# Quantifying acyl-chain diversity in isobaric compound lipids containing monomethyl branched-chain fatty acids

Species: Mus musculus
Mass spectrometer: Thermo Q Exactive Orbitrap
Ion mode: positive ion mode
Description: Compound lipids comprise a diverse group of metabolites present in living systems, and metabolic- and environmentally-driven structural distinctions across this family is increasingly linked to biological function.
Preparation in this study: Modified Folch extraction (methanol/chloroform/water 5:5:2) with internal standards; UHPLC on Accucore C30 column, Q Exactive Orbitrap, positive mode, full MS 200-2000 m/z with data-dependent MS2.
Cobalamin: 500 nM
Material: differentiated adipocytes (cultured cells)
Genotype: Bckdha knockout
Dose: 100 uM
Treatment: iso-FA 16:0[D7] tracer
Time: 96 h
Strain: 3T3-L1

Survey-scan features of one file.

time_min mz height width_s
13.92 876.8003 6.1e5 1
13.92 824.7666 5.6e5 1
13.92 834.7537 5.4e5 1
13.92 846.7537 4.9e5 1
13.92 862.7849 4.4e5 1
13.92 878.8145 4.0e5 1
13.92 794.7221 4.0e5 1
13.92 864.8001 4.0e5 1
13.92 808.7375 3.9e5 1
13.92 818.7225 3.5e5 1
13.92 874.7844 3.4e5 1
13.97 284.2942 3.0e5 16
14.03 822.7532 5.7e5 1
14.03 848.7691 5.5e5 1
14.03 850.7839 5.0e5 1
14.03 820.7378 4.5e5 1
14.03 836.7680 3.0e5 1
14.03 876.8000 3.0e5 1
14.12 822.7530 3.0e5 1
14.19 822.7523 1.5e6 1
14.19 820.7375 1.5e6 1
14.19 848.7684 1.4e6 1
14.19 850.7835 1.2e6 1
14.19 836.7681 7.7e5 2
14.19 834.7531 6.7e5 1
14.19 876.7998 6.6e5 1
14.19 846.7532 6.4e5 1
14.19 808.7368 5.3e5 2
14.19 794.7216 5.1e5 2
14.19 818.7219 5.0e5 2
14.19 862.7841 4.7e5 2
14.19 864.7993 4.0e5 2
14.19 874.7846 3.9e5 2
14.19 792.7061 3.9e5 2
14.19 878.8143 3.8e5 2
14.19 806.7220 3.7e5 2
14.23 848.7688 6.1e5 1
14.23 822.7528 6.0e5 1
14.23 850.7840 5.9e5 1
14.23 820.7378 5.1e5 1
14.23 836.7691 3.6e5 1
14.23 876.8002 3.3e5 1
14.23 846.7533 3.0e5 1
14.23 824.7667 2.9e5 1
14.29 850.7841 3.6e5 1
14.29 848.7688 3.4e5 1
14.29 822.7527 2.9e5 1
14.36 820.7373 2.9e5 1
14.44 822.7527 1.7e6 2
14.44 820.7373 1.4e6 2
14.44 848.7688 1.4e6 2
14.44 850.7834 1.2e6 2
14.44 836.7683 7.6e5 1
14.44 876.7995 7.0e5 2
14.44 834.7532 6.9e5 1
14.44 846.7530 5.9e5 2
14.44 808.7374 5.7e5 1
14.44 794.7217 5.6e5 1
14.44 862.7845 5.5e5 2
14.44 864.7991 4.8e5 1
14.44 878.8136 4.3e5 1
14.44 874.7847 4.0e5 3
14.44 825.7709 3.4e5 3
14.44 806.7219 3.2e5 3
14.44 792.7061 3.1e5 3
14.53 822.7527 4.5e5 1
14.53 850.7840 4.1e5 1
14.53 848.7686 3.7e5 3
14.53 820.7371 3.6e5 3
14.56 391.2567 3.0e5 24
14.56 393.2891 1.7e6 25
14.56 261.1479 3.5e5 24
14.59 805.5486 7.1e5 18
14.60 848.7683 4.1e5 3
14.60 822.7526 3.9e5 3
14.60 820.7370 3.3e5 3
14.66 848.7683 5.3e5 2
14.66 822.7532 5.2e5 2
14.66 850.7835 4.2e5 3
14.66 820.7374 4.2e5 2
14.73 822.7524 1.0e6 1
14.73 848.7688 8.8e5 1
14.73 820.7374 8.8e5 1
14.73 850.7835 8.4e5 1
14.73 836.7680 5.1e5 1
14.73 834.7531 4.4e5 2
14.73 876.7996 3.9e5 1
14.73 794.7221 3.6e5 1
14.73 808.7370 3.4e5 2
14.73 818.7221 3.4e5 2
14.73 846.7528 3.4e5 1
14.73 862.7841 3.2e5 1
14.83 822.7531 3.7e5 1
14.83 820.7378 3.7e5 1
14.83 848.7689 3.6e5 2
14.83 850.7841 3.4e5 2
14.87 417.3759 6.1e5 13
14.89 393.2958 1.1e6 12
14.92 822.7531 7.8e5 1
14.92 820.7380 7.4e5 1
14.92 848.7691 6.7e5 1
14.92 850.7841 5.3e5 1
14.92 846.7535 3.8e5 2
14.92 818.7221 3.2e5 2
14.92 836.7689 3.1e5 1
14.92 834.7536 2.9e5 2
14.94 416.3725 2.2e6 14
14.94 259.1899 4.5e5 14
14.94 394.3009 2.9e5 12
14.95 371.3149 2.8e6 14
14.99 822.7532 5.7e5 2
15.07 702.2122 3.0e5 18
15.14 822.7524 1.2e6 1
15.14 820.7377 1.1e6 1
15.14 848.7683 1.0e6 1
15.14 850.7833 8.3e5 1
15.14 836.7681 6.0e5 2
15.14 834.7530 5.0e5 2
15.14 846.7533 4.3e5 3
15.14 876.8000 3.8e5 2
15.14 818.7220 3.8e5 2
15.14 862.7842 3.5e5 2
15.14 794.7212 3.2e5 2
15.14 808.7370 3.2e5 2
15.16 701.6180 4.1e5 19
15.18 822.7529 6.8e5 1
15.18 820.7373 6.4e5 1
15.18 848.7682 6.1e5 1
15.18 850.7832 5.0e5 1
15.18 794.7213 3.2e5 2
15.18 836.7686 3.2e5 1
15.18 846.7531 3.1e5 1
15.26 822.7529 1.5e6 2
15.26 820.7375 1.2e6 2
15.26 848.7688 1.2e6 2
15.26 850.7839 1.0e6 2
15.26 836.7685 7.2e5 2
15.26 834.7538 5.7e5 2
15.26 876.7996 5.1e5 2
15.26 846.7536 4.7e5 2
15.26 794.7216 4.6e5 2
15.26 808.7374 3.9e5 2
15.26 864.7994 3.7e5 3
15.26 862.7841 3.7e5 4
15.26 818.7228 3.6e5 2
15.26 878.8140 3.2e5 2
15.26 792.7062 2.9e5 2
15.34 422.3258 9.9e5 148
15.35 391.2627 2.9e5 13
15.36 822.7526 3.1e6 1
15.36 848.7686 2.5e6 1
15.36 850.7835 1.9e6 1
15.36 846.7533 1.5e6 2
15.36 836.7682 1.4e6 1
15.36 794.7216 1.3e6 1
15.36 834.7528 1.3e6 2
15.36 818.7221 1.3e6 2
15.36 808.7369 1.2e6 2
15.36 792.7063 1.0e6 2
15.36 806.7225 9.1e5 2
15.36 876.7994 8.2e5 1
15.36 862.7842 7.6e5 1
15.36 407.2555 6.1e5 212
15.36 874.7847 5.8e5 2
15.36 864.7993 5.5e5 1
15.36 663.4524 4.1e5 2
15.43 822.7530 1.1e6 1
15.43 820.7376 8.4e5 1
15.43 848.7689 8.0e5 2
15.43 850.7837 7.9e5 1
15.43 836.7686 5.2e5 2
15.43 368.4244 4.8e5 17
15.43 876.7998 4.6e5 2
15.43 834.7530 4.5e5 2
15.43 846.7534 3.8e5 2
15.43 862.7847 3.3e5 2
15.43 794.7221 3.0e5 2
15.52 822.7527 1.6e6 2
15.52 820.7376 1.5e6 2
15.52 848.7683 1.3e6 2
15.52 850.7841 1.2e6 2
15.52 836.7683 7.4e5 2
15.52 834.7534 7.3e5 2
15.52 846.7538 6.7e5 2
15.52 876.8001 6.6e5 2
15.52 862.7846 5.8e5 2
15.52 808.7373 5.3e5 2
15.52 794.7219 5.3e5 2
15.52 818.7221 4.9e5 2
15.52 864.7993 4.4e5 2
15.52 878.8145 4.1e5 2
15.52 874.7840 3.7e5 2
15.52 792.7065 3.7e5 2
15.52 806.7225 3.3e5 2
15.56 438.3475 1.4e6 127
15.56 836.7684 5.5e5 2
15.56 808.7373 3.9e5 2
15.56 818.7221 3.8e5 2
15.56 862.7842 3.8e5 2
15.56 864.7984 2.9e5 2
15.57 822.7529 1.2e6 2
15.57 848.7689 1.1e6 2
15.57 820.7376 1.1e6 2
15.57 850.7838 9.4e5 2
15.57 834.7534 6.1e5 2
15.57 876.7999 5.4e5 2
15.57 846.7532 5.1e5 2
15.57 794.7218 4.7e5 2
15.57 878.8139 3.4e5 2
15.59 429.2397 3.5e6 170
15.59 415.2717 9.6e5 155
15.61 876.7998 4.6e5 2
15.61 371.3150 4.0e5 55
15.61 837.7723 3.1e5 2
15.64 391.2628 3.5e5 23
15.66 822.7533 4.9e5 2
15.66 850.7843 4.5e5 2
15.68 280.1619 1.1e6 179
15.68 848.7687 5.7e5 3
15.68 820.7377 4.9e5 3
15.68 851.7876 2.9e5 1
15.68 876.8000 2.9e5 1
15.70 391.3104 3.4e5 54
15.71 822.7534 5.7e5 3
15.71 848.7690 4.6e5 3
15.71 820.7376 4.6e5 3
15.71 850.7839 4.4e5 3
15.77 391.2570 3.7e5 118
15.78 822.7528 1.5e6 1
15.78 848.7688 1.2e6 2
15.78 820.7372 1.1e6 1
15.78 850.7835 1.0e6 1
15.78 836.7686 7.1e5 2
15.78 876.8000 6.0e5 1
15.78 846.7532 5.4e5 1
15.78 834.7532 5.2e5 2
15.78 862.7843 4.7e5 1
15.78 794.7217 4.4e5 2
15.78 808.7372 4.1e5 2
15.78 864.7998 4.0e5 1
15.78 818.7221 3.9e5 1
15.78 878.8143 3.5e5 2
15.78 792.7059 3.2e5 2
15.78 874.7845 3.0e5 2
15.82 876.8001 5.2e5 2
15.82 846.7543 4.4e5 3
15.82 808.7373 3.9e5 2
15.82 878.8154 3.6e5 2
15.85 312.3255 3.7e5 11
15.89 822.7533 8.3e5 1
15.89 850.7842 7.5e5 1
15.89 848.7693 7.1e5 2
15.89 820.7380 6.9e5 1
15.89 836.7687 3.8e5 1
15.89 876.7999 3.8e5 1
15.89 834.7532 3.5e5 2
15.96 822.7531 3.6e6 2
15.96 848.7693 2.9e6 2
15.96 850.7844 2.7e6 2
15.96 820.7380 2.7e6 2
15.96 836.7688 1.8e6 2
15.96 824.7671 1.7e6 2
15.96 846.7540 1.3e6 2
15.96 834.7538 1.3e6 2
15.96 876.8005 1.3e6 2
15.96 794.7226 1.1e6 2
15.96 862.7848 9.9e5 2
15.96 808.7378 9.8e5 2
15.96 818.7232 9.4e5 2
15.96 864.7994 9.3e5 2
15.96 878.8145 9.0e5 2
15.96 874.7847 6.8e5 2
15.96 792.7066 5.9e5 2
15.96 806.7228 5.8e5 2
15.96 796.7368 5.2e5 2
15.96 860.7690 4.1e5 2
15.96 890.8162 4.0e5 2
15.96 832.7381 3.1e5 3
15.96 904.8313 3.0e5 2
16.01 820.7376 3.4e5 1
16.05 822.7532 8.5e5 3
16.05 848.7691 7.5e5 3
16.05 820.7383 7.3e5 2
16.05 850.7845 7.2e5 2
16.05 836.7695 4.0e5 3
16.05 876.8003 3.8e5 3
16.05 368.4245 3.6e5 43
16.07 846.7539 3.7e5 3
16.07 834.7536 3.5e5 2
16.08 878.8148 2.9e5 3
16.11 822.7531 1.3e6 1
16.11 820.7378 1.1e6 1
16.11 848.7690 1.0e6 1
16.11 850.7847 9.1e5 1
16.11 836.7690 6.1e5 1
16.11 834.7537 4.9e5 2
16.11 876.7998 4.7e5 1
16.11 846.7530 4.3e5 1
16.11 864.7999 3.9e5 1
16.11 794.7221 3.8e5 1
16.11 808.7368 3.6e5 1
16.11 862.7841 3.5e5 1
16.11 818.7225 3.1e5 1
16.11 878.8148 3.0e5 1
16.13 846.7539 2.9e5 2
16.20 822.7533 1.1e6 1
16.20 848.7695 9.5e5 1
16.20 820.7383 9.2e5 1
16.20 850.7848 9.0e5 1
16.20 836.7691 5.8e5 1
16.20 876.8006 4.9e5 1
16.20 834.7541 4.5e5 1
16.20 846.7537 3.5e5 1
16.20 864.7998 3.4e5 1
16.20 818.7226 3.4e5 1
16.20 862.7846 3.3e5 1
16.20 808.7375 3.3e5 1
16.20 794.7221 3.2e5 1
16.27 850.7846 4.7e5 2
16.28 822.7536 5.5e5 2
16.28 820.7380 4.5e5 2
16.28 848.7691 4.4e5 2
16.35 822.7533 5.8e5 3
16.35 851.7879 3.0e5 5
16.42 801.5520 8.9e5 10
16.42 776.2314 3.9e5 13
16.42 219.1740 3.5e5 11
16.43 822.7533 1.2e6 2
16.43 850.7844 9.4e5 2
16.43 820.7380 9.4e5 2
16.43 848.7692 9.0e5 1
16.43 836.7689 6.1e5 1
16.43 834.7540 4.6e5 1
16.43 846.7538 4.4e5 2
16.43 829.5846 4.0e5 10
16.43 876.8001 4.0e5 2
16.43 794.7224 3.9e5 2
16.43 862.7851 3.7e5 2
16.43 878.8150 3.4e5 2
16.43 864.7996 3.2e5 2
16.43 808.7378 3.0e5 2
16.43 818.7229 3.0e5 2
16.45 822.4811 4.5e5 10
16.50 312.3255 3.3e5 10
16.51 822.7533 4.6e5 2
16.51 850.7843 4.2e5 2
16.51 848.7693 4.1e5 2
16.51 820.7376 4.0e5 2
16.57 471.3779 4.8e5 9
16.58 466.4230 4.2e5 9
16.61 449.3960 9.8e5 9
16.61 402.3953 9.5e5 9
16.61 494.4540 9.1e5 9
16.62 848.7695 4.7e5 3
16.62 836.7694 3.2e5 5
16.66 450.3570 3.6e6 193
16.67 338.3411 5.2e5 10
16.67 849.7732 3.5e5 2
16.67 821.7419 2.9e5 2
16.67 391.3107 2.9e5 45
16.70 419.3149 1.1e6 121
16.70 441.2967 3.8e5 83
16.71 822.7533 6.8e5 1
16.71 850.7848 5.9e5 1
16.71 848.7697 5.8e5 1
16.71 820.7380 5.3e5 1
16.74 822.7536 6.2e5 1
16.74 848.7694 5.8e5 1
16.74 850.7849 5.2e5 1
16.74 820.7383 5.0e5 1
16.74 836.7695 3.0e5 2
16.74 876.8007 3.0e5 3
16.94 822.7541 5.5e5 2
16.94 850.7848 5.3e5 2
16.94 848.7692 5.0e5 2
16.94 820.7382 4.3e5 2
16.94 420.3185 3.1e5 113
16.98 433.3309 4.1e5 86
16.98 399.3462 3.4e5 116
16.99 848.7695 3.0e5 2
17.04 820.7385 2.9e5 2
17.04 822.7539 2.9e5 2
17.18 822.7539 2.9e5 1
17.26 822.7535 1.6e6 2
17.26 848.7694 1.2e6 2
17.26 820.7382 1.2e6 2
17.26 850.7844 1.2e6 2
17.26 836.7689 7.5e5 2
17.26 876.8003 6.8e5 2
17.26 824.7674 6.7e5 2
17.26 834.7540 5.5e5 2
17.26 862.7847 4.8e5 2
17.26 794.7218 4.8e5 2
17.26 846.7537 4.7e5 2
17.26 808.7379 4.6e5 2
17.26 864.8001 4.4e5 2
17.26 818.7230 3.8e5 3
17.26 874.7853 3.7e5 2
17.26 792.7069 3.1e5 2
17.42 850.2506 3.9e5 9
